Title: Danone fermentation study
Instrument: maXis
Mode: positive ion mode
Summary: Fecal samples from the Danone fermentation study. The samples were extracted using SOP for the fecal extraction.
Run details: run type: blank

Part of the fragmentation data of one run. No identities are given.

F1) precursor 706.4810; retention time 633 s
81.033 / 4,
87.044 / 12,
99.079 / 2,
117.089 / 7,
175.134 / 7,
203.130 / 2,
215.147 / 5,
229.143 / 2,
244.168 / 3,
247.829 / 3,
248.161 / 3,
286.861 / 2,
302.205 / 2,
305.872 / 3,
325.217 / 4,
365.134 / 37,
366.134 / 10,
475.285 / 4,
487.324 / 2,
690.456 / 2,
703.489 / 2,
703.816 / 12,
704.153 / 17,
704.476 / 16,
704.606 / 2,
704.826 / 10,
706.483 / 100

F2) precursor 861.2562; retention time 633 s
81.031 / 3,
87.042 / 4,
117.091 / 4,
157.121 / 3,
233.179 / 4,
247.820 / 2,
313.205 / 3,
331.215 / 2,
389.255 / 3,
437.280 / 2,
438.282 / 3,
467.311 / 4,
487.831 / 3,
496.332 / 4,
554.369 / 3,
554.865 / 6,
559.516 / 6,
737.531 / 3,
802.895 / 4,
803.220 / 5,
803.545 / 3,
816.575 / 3,
853.518 / 2,
854.600 / 3,
858.588 / 5,
859.274 / 12,
859.557 / 2,
859.617 / 18,
859.701 / 3,
859.743 / 3,
861.266 / 100

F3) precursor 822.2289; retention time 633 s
87.045 / 16,
90.972 / 8,
101.095 / 13,
186.156 / 13,
200.122 / 8,
312.297 / 8,
314.216 / 10,
337.122 / 10,
496.968 / 8,
603.413 / 10,
616.170 / 10,
685.436 / 11,
700.485 / 9,
711.993 / 8,
713.476 / 17,
773.795 / 9,
798.624 / 8,
802.891 / 32,
803.218 / 24,
803.538 / 10,
804.220 / 9,
819.207 / 8,
819.551 / 11,
819.846 / 10,
820.237 / 30,
820.305 / 10,
820.556 / 58,
822.221 / 100

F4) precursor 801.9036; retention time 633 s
87.044 / 26,
99.079 / 30,
175.136 / 18,
345.229 / 19,
351.175 / 18,
363.911 / 23,
438.294 / 23,
447.283 / 18,
467.813 / 27,
496.338 / 34,
525.356 / 39,
559.509 / 20,
563.376 / 24,
564.378 / 18,
611.418 / 19,
621.412 / 20,
679.456 / 38,
795.548 / 26,
795.903 / 39,
799.580 / 23,
799.917 / 23,
800.047 / 18,
800.260 / 25,
801.911 / 100

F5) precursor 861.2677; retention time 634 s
81.031 / 3,
99.081 / 4,
115.074 / 3,
117.094 / 6,
157.120 / 6,
186.123 / 3,
287.182 / 3,
325.221 / 3,
331.224 / 3,
337.107 / 3,
401.287 / 4,
418.290 / 3,
429.227 / 3,
447.288 / 3,
496.325 / 6,
553.355 / 3,
554.363 / 5,
560.563 / 3,
583.403 / 4,
603.395 / 3,
641.933 / 3,
642.444 / 3,
728.504 / 4,
795.566 / 3,
802.886 / 3,
803.237 / 3,
803.570 / 5,
803.892 / 6,
823.530 / 3,
854.272 / 3,
858.063 / 3,
858.563 / 3,
858.608 / 5,
859.284 / 23,
859.614 / 20,
861.266 / 100

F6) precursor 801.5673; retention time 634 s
81.030 / 28,
115.077 / 26,
117.090 / 86,
244.164 / 33,
337.105 / 29,
351.231 / 23,
389.247 / 30,
409.269 / 29,
438.298 / 22,
441.299 / 30,
447.289 / 42,
467.307 / 33,
467.808 / 26,
487.324 / 23,
496.340 / 26,
505.328 / 22,
525.361 / 49,
554.358 / 21,
611.391 / 26,
621.421 / 28,
641.435 / 35,
661.441 / 25,
667.466 / 22,
737.494 / 30,
795.541 / 25,
799.515 / 30,
801.569 / 100

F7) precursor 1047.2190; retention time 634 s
87.046 / 6,
117.087 / 7,
145.085 / 3,
175.131 / 6,
203.130 / 7,
308.900 / 5,
355.018 / 3,
389.252 / 7,
476.294 / 3,
509.471 / 3,
559.529 / 4,
585.406 / 3,
663.421 / 3,
803.558 / 7,
814.573 / 4,
819.071 / 4,
855.797 / 4,
893.623 / 3,
994.684 / 4,
995.703 / 3,
996.932 / 3,
1016.543 / 3,
1023.685 / 4,
1024.208 / 14,
1024.686 / 7,
1025.223 / 3,
1041.331 / 3,
1043.252 / 4,
1043.639 / 3,
1043.777 / 5,
1044.224 / 25,
1044.725 / 22,
1045.138 / 3,
1045.256 / 27,
1045.400 / 4,
1047.206 / 100

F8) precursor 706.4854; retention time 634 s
81.032 / 2,
87.045 / 5,
99.081 / 2,
117.090 / 7,
175.129 / 4,
186.126 / 4,
200.121 / 3,
215.144 / 2,
229.143 / 2,
233.174 / 3,
244.164 / 3,
247.832 / 3,
286.854 / 2,
305.870 / 5,
365.137 / 37,
366.135 / 7,
373.251 / 2,
487.334 / 2,
546.366 / 2,
686.454 / 2,
698.824 / 2,
703.495 / 2,
703.826 / 6,
704.153 / 12,
704.508 / 10,
704.830 / 18,
704.960 / 2,
706.483 / 100

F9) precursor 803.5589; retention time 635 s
81.030 / 4,
117.088 / 4,
175.131 / 4,
286.864 / 3,
305.875 / 3,
313.200 / 5,
408.261 / 3,
409.275 / 5,
438.796 / 4,
467.308 / 4,
496.331 / 3,
525.353 / 4,
525.855 / 6,
554.386 / 3,
563.379 / 4,
582.373 / 3,
737.497 / 5,
795.572 / 4,
800.547 / 7,
800.882 / 4,
801.027 / 3,
801.230 / 14,
801.564 / 21,
801.808 / 4,
801.908 / 20,
803.555 / 100

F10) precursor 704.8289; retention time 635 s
87.045 / 23,
88.048 / 9,
117.091 / 36,
157.124 / 11,
175.133 / 22,
186.118 / 12,
200.119 / 9,
215.143 / 10,
233.174 / 21,
247.828 / 17,
287.184 / 10,
313.194 / 12,
325.218 / 12,
365.055 / 9,
365.137 / 100,
539.346 / 11,
610.401 / 11,
702.506 / 16,
702.846 / 11,
703.328 / 13,
704.834 / 19

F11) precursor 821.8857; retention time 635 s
87.043 / 8,
117.090 / 8,
213.110 / 8,
215.158 / 9,
295.860 / 15,
347.199 / 8,
447.314 / 10,
486.316 / 7,
533.332 / 7,
559.541 / 12,
685.432 / 12,
764.178 / 7,
765.248 / 8,
797.580 / 7,
802.876 / 28,
803.004 / 8,
803.227 / 35,
803.539 / 24,
803.886 / 7,
808.704 / 7,
816.149 / 8,
817.699 / 8,
818.077 / 9,
818.246 / 8,
818.587 / 14,
818.937 / 7,
819.242 / 9,
819.518 / 11,
819.781 / 7,
819.916 / 25,
820.233 / 33,
821.885 / 100

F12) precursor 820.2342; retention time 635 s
87.043 / 47,
115.075 / 18,
178.094 / 14,
215.149 / 16,
229.134 / 13,
280.778 / 17,
287.183 / 13,
315.200 / 15,
365.130 / 12,
419.199 / 15,
443.288 / 15,
483.322 / 14,
530.845 / 14,
560.746 / 14,
677.582 / 13,
685.431 / 15,
706.144 / 13,
786.531 / 14,
801.539 / 12,
802.889 / 16,
803.219 / 14,
814.841 / 12,
816.046 / 48,
816.562 / 100,
816.979 / 19,
817.055 / 27,
817.461 / 12,
817.987 / 21,
818.253 / 18,
818.573 / 26,
818.709 / 16,
820.244 / 57

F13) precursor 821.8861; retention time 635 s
87.043 / 7,
115.100 / 6,
123.052 / 6,
145.085 / 6,
200.118 / 10,
287.191 / 10,
343.905 / 6,
510.612 / 7,
554.968 / 6,
685.444 / 7,
686.445 / 10,
736.233 / 5,
744.266 / 6,
756.550 / 6,
779.239 / 7,
787.544 / 6,
802.892 / 36,
803.114 / 6,
803.232 / 23,
803.556 / 18,
806.223 / 9,
806.546 / 9,
818.081 / 10,
818.250 / 18,
818.580 / 9,
818.722 / 6,
818.926 / 13,
819.897 / 48,
820.238 / 65,
821.886 / 100

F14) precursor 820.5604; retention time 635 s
87.043 / 100,
340.743 / 38,
446.253 / 28,
573.351 / 27,
591.389 / 30,
651.447 / 32,
685.434 / 30,
685.464 / 26,
696.325 / 26,
718.391 / 40,
742.183 / 29,
748.905 / 32,
760.495 / 25,
764.201 / 26,
786.535 / 30,
802.545 / 24,
802.874 / 34,
802.910 / 36,
803.233 / 98,
805.352 / 32,
806.150 / 27,
816.554 / 61,
817.062 / 32,
817.555 / 32,
817.603 / 42,
818.059 / 51,
818.222 / 25,
818.582 / 93,
818.922 / 61,
820.571 / 97

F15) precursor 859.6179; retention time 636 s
87.046 / 21,
400.267 / 15,
400.974 / 15,
409.266 / 22,
438.282 / 21,
438.789 / 26,
487.344 / 14,
496.325 / 17,
496.836 / 20,
525.857 / 54,
554.379 / 25,
563.371 / 14,
583.393 / 30,
583.889 / 16,
641.431 / 32,
679.457 / 20,
691.481 / 17,
737.497 / 17,
793.124 / 15,
795.551 / 15,
802.886 / 20,
803.233 / 26,
803.559 / 28,
803.883 / 16,
816.569 / 18,
853.607 / 32,
853.932 / 20,
854.609 / 30,
855.594 / 26,
855.939 / 15,
857.641 / 20,
859.614 / 100

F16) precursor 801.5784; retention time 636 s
99.078 / 21,
117.093 / 38,
175.135 / 14,
186.125 / 35,
233.177 / 32,
291.221 / 19,
302.206 / 25,
313.206 / 27,
363.914 / 21,
364.246 / 15,
380.246 / 16,
409.262 / 19,
447.298 / 26,
467.309 / 31,
467.814 / 18,
495.318 / 25,
503.322 / 15,
554.367 / 23,
555.379 / 16,
563.377 / 27,
583.882 / 15,
621.419 / 16,
661.456 / 16,
737.518 / 20,
795.537 / 19,
796.566 / 20,
797.343 / 21,
797.895 / 18,
801.573 / 100

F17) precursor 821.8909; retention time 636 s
87.043 / 15,
197.093 / 7,
226.951 / 6,
295.863 / 16,
305.866 / 14,
394.251 / 8,
441.301 / 6,
533.336 / 9,
597.421 / 6,
640.356 / 6,
685.430 / 6,
748.437 / 6,
765.491 / 7,
782.294 / 6,
787.564 / 8,
798.542 / 7,
802.883 / 6,
803.228 / 17,
803.560 / 20,
808.764 / 6,
817.692 / 6,
818.252 / 12,
818.587 / 19,
818.911 / 13,
819.584 / 11,
819.894 / 27,
820.122 / 6,
820.225 / 29,
821.885 / 100

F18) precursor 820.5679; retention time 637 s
87.044 / 45,
117.092 / 22,
257.163 / 22,
337.109 / 20,
410.276 / 17,
417.242 / 19,
545.880 / 24,
603.403 / 18,
616.922 / 17,
667.318 / 30,
684.462 / 20,
685.437 / 25,
706.484 / 17,
719.492 / 20,
749.266 / 17,
779.181 / 19,
787.860 / 21,
794.692 / 17,
802.896 / 37,
803.228 / 86,
803.566 / 36,
808.199 / 21,
815.768 / 23,
816.515 / 21,
816.571 / 44,
817.075 / 32,
817.591 / 17,
817.716 / 18,
818.225 / 21,
818.565 / 33,
818.892 / 24,
820.569 / 100

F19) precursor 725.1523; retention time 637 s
87.044 / 13,
186.123 / 7,
233.176 / 5,
495.270 / 6,
663.463 / 8,
685.437 / 100,
686.443 / 30,
687.443 / 5,
706.155 / 4,
706.502 / 5,
721.510 / 7,
721.632 / 5,
722.611 / 4,
723.502 / 6,
725.145 / 26

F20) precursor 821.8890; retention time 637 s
81.030 / 4,
87.045 / 11,
203.123 / 5,
229.133 / 4,
438.279 / 4,
515.858 / 4,
551.687 / 4,
583.004 / 4,
648.108 / 4,
654.393 / 3,
671.961 / 3,
685.448 / 4,
686.456 / 4,
747.488 / 4,
749.561 / 4,
770.283 / 3,
777.542 / 3,
786.457 / 4,
791.530 / 7,
802.886 / 8,
803.206 / 9,
803.583 / 3,
803.901 / 8,
806.537 / 8,
806.876 / 4,
807.058 / 4,
818.265 / 4,
818.592 / 7,
819.067 / 4,
819.120 / 5,
819.472 / 3,
819.900 / 17,
820.247 / 9,
821.888 / 100

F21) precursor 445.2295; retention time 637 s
95.088 / 13,
101.075 / 20,
181.122 / 18,
192.988 / 19,
197.077 / 18,
228.972 / 14,
243.907 / 23,
274.977 / 17,
276.872 / 13,
276.970 / 14,
277.104 / 11,
280.991 / 18,
283.019 / 12,
283.270 / 21,
301.053 / 18,
306.906 / 16,
307.020 / 11,
316.106 / 11,
333.113 / 29,
354.182 / 18,
376.078 / 18,
377.114 / 14,
377.175 / 12,
389.183 / 39,
390.151 / 16,
399.020 / 12,
399.186 / 15,
399.239 / 56,
400.239 / 42,
400.958 / 12,
442.274 / 15,
442.350 / 12,
442.966 / 21,
443.266 / 19,
443.337 / 100,
443.389 / 15

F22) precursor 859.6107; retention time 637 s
87.045 / 27,
99.074 / 16,
175.136 / 19,
233.173 / 15,
389.251 / 19,
447.292 / 29,
496.351 / 23,
496.839 / 36,
525.345 / 18,
554.388 / 21,
583.416 / 17,
583.894 / 26,
612.418 / 33,
617.397 / 21,
621.418 / 32,
685.917 / 15,
737.497 / 20,
793.498 / 15,
803.221 / 19,
803.557 / 18,
803.873 / 20,
853.582 / 32,
854.593 / 15,
855.812 / 17,
856.945 / 15,
857.512 / 21,
857.652 / 19,
857.956 / 29,
859.615 / 100

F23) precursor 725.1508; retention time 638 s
87.045 / 5,
200.122 / 5,
654.434 / 4,
685.358 / 5,
685.432 / 100,
686.441 / 43,
687.443 / 13,
706.161 / 6,
706.481 / 5,
721.495 / 7,
722.501 / 8,
722.612 / 6,
723.161 / 4,
723.508 / 11,
723.601 / 8,
725.150 / 37

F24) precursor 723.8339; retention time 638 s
87.043 / 10,
99.080 / 9,
258.166 / 8,
316.211 / 5,
337.104 / 7,
341.193 / 5,
359.249 / 5,
409.280 / 6,
496.323 / 8,
531.339 / 6,
587.559 / 6,
590.632 / 6,
607.391 / 6,
608.408 / 5,
651.533 / 5,
663.440 / 8,
685.434 / 100,
686.434 / 49,
687.441 / 6,
709.480 / 5,
719.997 / 8,
720.479 / 9,
720.573 / 5,
721.466 / 13,
721.514 / 5,
721.557 / 5,
721.609 / 9,
721.835 / 6,
723.835 / 8

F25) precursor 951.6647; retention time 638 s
117.094 / 12,
131.039 / 16,
175.133 / 14,
196.999 / 8,
203.123 / 8,
215.160 / 12,
226.949 / 10,
322.218 / 10,
337.103 / 15,
372.249 / 13,
418.811 / 14,
547.335 / 9,
669.925 / 10,
697.399 / 8,
706.249 / 10,
713.150 / 8,
773.664 / 9,
797.547 / 11,
800.550 / 9,
812.729 / 10,
873.611 / 12,
874.098 / 11,
881.135 / 12,
885.471 / 8,
886.975 / 8,
888.179 / 10,
899.442 / 8,
899.958 / 21,
916.366 / 12,
930.632 / 8,
947.680 / 16,
947.767 / 10,
948.675 / 8,
949.180 / 20,
949.662 / 10,
951.665 / 100

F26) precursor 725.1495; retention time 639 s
87.042 / 7,
197.112 / 4,
200.116 / 4,
337.112 / 7,
363.931 / 5,
663.463 / 5,
685.435 / 100,
686.441 / 49,
704.944 / 4,
707.140 / 5,
721.488 / 5,
722.477 / 7,
722.590 / 7,
723.147 / 15,
723.491 / 16,
723.605 / 5,
725.147 / 69

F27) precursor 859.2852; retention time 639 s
99.080 / 40,
117.088 / 18,
233.170 / 21,
351.228 / 18,
365.137 / 24,
371.232 / 17,
389.250 / 19,
429.281 / 15,
467.316 / 17,
496.328 / 28,
496.369 / 17,
525.861 / 23,
554.876 / 15,
561.356 / 15,
583.387 / 29,
641.434 / 25,
737.491 / 33,
795.540 / 27,
802.879 / 79,
803.184 / 15,
803.562 / 29,
809.630 / 18,
853.595 / 25,
857.607 / 16,
859.276 / 100

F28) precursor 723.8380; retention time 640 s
81.030 / 7,
87.045 / 9,
177.122 / 4,
203.126 / 4,
258.165 / 5,
337.101 / 5,
352.905 / 4,
543.353 / 5,
587.554 / 4,
663.449 / 5,
669.440 / 5,
685.438 / 100,
686.444 / 24,
687.420 / 5,
687.490 / 6,
719.997 / 6,
721.002 / 6,
721.495 / 10,
721.597 / 5,
721.633 / 7,
721.859 / 6,
722.010 / 5,
723.828 / 18

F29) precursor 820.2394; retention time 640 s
87.044 / 46,
203.128 / 18,
258.168 / 21,
259.174 / 31,
299.229 / 23,
313.733 / 17,
322.732 / 23,
365.221 / 19,
447.306 / 17,
466.323 / 18,
539.343 / 25,
588.884 / 17,
724.800 / 23,
777.488 / 25,
777.534 / 18,
802.876 / 23,
803.219 / 33,
806.560 / 24,
806.888 / 17,
816.061 / 100,
816.445 / 22,
816.569 / 88,
816.710 / 38,
817.064 / 40,
817.325 / 17,
818.078 / 20,
818.584 / 70,
820.231 / 91

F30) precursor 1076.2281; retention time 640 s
87.045 / 4,
185.115 / 6,
204.131 / 4,
230.814 / 5,
265.146 / 4,
345.238 / 4,
389.242 / 3,
447.295 / 3,
467.304 / 5,
539.122 / 3,
568.449 / 4,
598.714 / 3,
655.769 / 3,
676.589 / 3,
677.100 / 3,
699.482 / 5,
822.899 / 4,
854.615 / 3,
870.097 / 4,
871.359 / 4,
894.103 / 3,
894.867 / 5,
908.634 / 3,
951.129 / 4,
978.709 / 4,
997.660 / 3,
1048.249 / 5,
1053.237 / 9,
1053.712 / 14,
1058.088 / 4,
1061.385 / 4,
1072.828 / 4,
1073.220 / 10,
1073.751 / 24,
1074.257 / 20,
1076.227 / 100

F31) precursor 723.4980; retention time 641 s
87.044 / 24,
90.975 / 6,
115.073 / 8,
117.088 / 11,
175.134 / 10,
200.123 / 12,
203.136 / 7,
204.125 / 6,
244.170 / 6,
258.166 / 8,
261.167 / 11,
287.186 / 6,
337.099 / 9,
342.213 / 7,
505.341 / 6,
649.410 / 8,
685.436 / 100,
686.367 / 6,
686.433 / 30,
687.447 / 10,
709.820 / 7,
718.526 / 8,
721.001 / 6,
721.138 / 7,
721.511 / 21,
721.844 / 6,
723.496 / 22

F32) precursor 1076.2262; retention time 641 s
81.026 / 5,
90.979 / 4,
203.131 / 5,
316.031 / 6,
337.107 / 5,
360.214 / 4,
365.125 / 6,
371.239 / 4,
399.236 / 4,
417.246 / 4,
429.271 / 4,
466.341 / 4,
475.279 / 4,
623.941 / 5,
717.511 / 5,
748.993 / 4,
763.321 / 4,
861.968 / 7,
873.089 / 4,
972.971 / 4,
1019.023 / 4,
1025.638 / 6,
1047.166 / 5,
1047.722 / 6,
1052.741 / 10,
1053.192 / 7,
1053.217 / 8,
1053.713 / 8,
1067.935 / 4,
1068.180 / 5,
1071.746 / 14,
1072.762 / 6,
1073.270 / 23,
1073.748 / 37,
1074.263 / 22,
1076.228 / 100

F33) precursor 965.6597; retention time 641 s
101.094 / 9,
102.098 / 8,
117.091 / 6,
175.141 / 8,
184.961 / 7,
240.969 / 8,
307.147 / 6,
329.196 / 7,
337.102 / 11,
388.848 / 6,
429.278 / 9,
541.449 / 6,
656.119 / 6,
699.969 / 6,
795.552 / 9,
799.643 / 6,
861.264 / 8,
895.658 / 7,
914.648 / 6,
916.142 / 7,
921.605 / 12,
935.496 / 7,
942.649 / 10,
942.710 / 6,
943.154 / 11,
943.442 / 6,
943.667 / 8,
961.087 / 15,
961.166 / 30,
961.678 / 17,
962.170 / 9,
962.654 / 20,
962.809 / 10,
963.165 / 26,
963.693 / 30,
965.661 / 100

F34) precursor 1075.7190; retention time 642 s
87.045 / 5,
117.093 / 10,
145.084 / 12,
203.100 / 6,
212.121 / 6,
253.142 / 5,
255.155 / 5,
259.168 / 6,
337.108 / 5,
417.244 / 7,
430.245 / 5,
436.255 / 6,
494.965 / 7,
515.413 / 6,
533.336 / 6,
594.374 / 7,
601.417 / 6,
803.206 / 6,
805.532 / 7,
858.568 / 5,
951.625 / 7,
957.678 / 5,
1011.692 / 9,
1023.698 / 5,
1037.006 / 5,
1046.707 / 7,
1052.723 / 12,
1053.225 / 9,
1053.719 / 7,
1053.977 / 6,
1054.445 / 6,
1072.776 / 8,
1073.272 / 27,
1073.752 / 44,
1073.849 / 7,
1075.731 / 100

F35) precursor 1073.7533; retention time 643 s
87.043 / 100,
156.036 / 13,
156.992 / 16,
194.993 / 18,
198.119 / 13,
203.132 / 46,
204.098 / 14,
355.245 / 13,
377.266 / 14,
457.275 / 19,
579.428 / 19,
597.397 / 13,
627.221 / 12,
743.478 / 17,
765.504 / 20,
803.172 / 20,
803.565 / 15,
861.596 / 16,
923.126 / 19,
928.098 / 14,
940.648 / 20,
959.137 / 13,
989.192 / 28,
996.633 / 14,
1005.798 / 14,
1019.836 / 13,
1039.691 / 12,
1052.728 / 16,
1053.180 / 18,
1053.730 / 31,
1054.068 / 18,
1070.196 / 17,
1071.219 / 27,
1071.253 / 21,
1071.779 / 21,
1073.758 / 60

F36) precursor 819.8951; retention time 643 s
87.045 / 50,
101.093 / 19,
152.079 / 17,
229.139 / 17,
287.182 / 16,
399.272 / 16,
532.447 / 23,
625.454 / 23,
637.430 / 26,
685.808 / 16,
686.460 / 23,
802.890 / 19,
806.564 / 23,
807.225 / 18,
815.557 / 65,
816.072 / 58,
816.260 / 24,
816.509 / 26,
816.567 / 100,
816.720 / 16,
817.581 / 17,
817.698 / 21,
818.071 / 19,
819.895 / 86

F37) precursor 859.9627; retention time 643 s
87.044 / 98,
117.092 / 100,
186.125 / 53,
273.185 / 43,
298.733 / 39,
312.215 / 37,
380.236 / 38,
409.773 / 47,
422.305 / 46,
438.783 / 76,
467.316 / 53,
486.008 / 39,
496.329 / 50,
496.834 / 39,
525.352 / 66,
525.850 / 42,
554.370 / 45,
554.882 / 75,
563.365 / 44,
583.892 / 57,
621.422 / 64,
721.012 / 37,
737.499 / 45,
777.535 / 43,
795.540 / 66,
803.223 / 84,
803.550 / 97,
803.897 / 56,
853.601 / 83,
855.746 / 44,
856.247 / 39,
857.577 / 52,
858.301 / 79

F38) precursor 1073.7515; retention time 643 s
87.043 / 100,
132.963 / 12,
175.132 / 18,
176.138 / 14,
203.129 / 32,
226.955 / 27,
229.141 / 30,
366.147 / 13,
399.239 / 11,
407.305 / 14,
418.251 / 17,
475.299 / 16,
640.910 / 15,
705.443 / 11,
732.978 / 13,
745.169 / 12,
845.575 / 13,
860.919 / 14,
964.500 / 11,
989.679 / 17,
1031.002 / 12,
1046.085 / 11,
1046.698 / 23,
1047.747 / 13,
1052.715 / 44,
1053.749 / 22,
1069.668 / 12,
1070.763 / 30,
1073.760 / 72

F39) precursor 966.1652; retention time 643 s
131.092 / 7,
149.040 / 6,
157.123 / 11,
171.105 / 9,
172.066 / 7,
215.167 / 6,
232.984 / 6,
269.006 / 10,
337.104 / 10,
352.899 / 7,
389.290 / 6,
452.256 / 7,
525.337 / 7,
596.423 / 7,
702.592 / 8,
770.514 / 9,
821.890 / 9,
833.573 / 7,
912.955 / 7,
919.614 / 6,
922.112 / 8,
923.671 / 6,
942.649 / 7,
943.154 / 14,
944.655 / 15,
953.408 / 6,
961.081 / 6,
961.637 / 9,
962.146 / 18,
962.228 / 9,
962.672 / 7,
963.185 / 15,
963.310 / 6,
963.702 / 21,
964.156 / 12,
966.154 / 100

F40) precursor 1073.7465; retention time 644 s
81.030 / 13,
87.043 / 44,
101.098 / 15,
175.137 / 24,
200.122 / 40,
203.123 / 19,
269.032 / 14,
361.024 / 17,
430.922 / 19,
573.883 / 12,
591.383 / 23,
720.516 / 14,
765.489 / 18,
769.061 / 14,
871.128 / 14,
988.662 / 17,
989.181 / 15,
992.890 / 16,
997.626 / 17,
1001.300 / 13,
1052.704 / 13,
1053.286 / 15,
1053.706 / 23,
1054.258 / 17,
1068.850 / 14,
1069.218 / 15,
1070.750 / 14,
1070.803 / 16,
1071.266 / 22,
1071.335 / 16,
1071.757 / 31,
1072.209 / 24,
1073.754 / 100
